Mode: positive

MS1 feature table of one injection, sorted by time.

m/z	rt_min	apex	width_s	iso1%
639.187	5.18	3.4e1	4	44
325.133	5.19	1.2e1	3	-
503.186	5.20	2.1e1	4	-
509.135	5.21	1.9e1	4	-
145.936	5.21	1.7e1	4	-
402.251	5.22	1.4e1	4	-
126.963	5.22	1.3e1	3	-
123.043	5.23	2.1e1	4	-
209.155	5.23	6.5e1	4	-
401.155	5.23	2.8e1	6	-
550.236	5.23	2.3e1	5	-
105.034	5.24	2.9e1	3	-
891.167	5.25	2.8e1	3	-
113.965	5.26	6.5e1	9	-
130.969	5.28	5.8e1	4	-
741.218	5.28	2.2e1	4	-
592.056	5.28	6.7e1	4	-
590.075	5.28	3.3e1	3	-
496.320	5.29	1.7e1	4	-
829.176	5.30	4.8e1	5	-
1532.295	5.30	2.5e1	3	-
757.191	5.31	4.5e1	4	-
525.129	5.31	4.4e1	4	-
1040.165	5.31	3.2e1	2	-
546.036	5.31	1.9e1	4	-
215.180	5.32	2.3e1	3	-
508.121	5.32	1.8e1	6	-
110.016	5.32	1.4e1	5	-
845.204	5.34	3.1e1	3	-
424.122	5.34	1.4e1	5	-
114.965	5.34	1.4e1	5	-
209.153	5.34	1.2e1	3	-
191.146	5.35	4.6e1	2	-
112.957	5.35	1.5e1	4	-
195.140	5.36	4.3e1	3	-
159.967	5.36	1.8e1	4	-
284.076	5.36	1.7e1	3	-
100.509	5.37	1.4e1	14	-
223.129	5.38	1.4e1	3	-
130.967	5.39	7.1e1	6	-
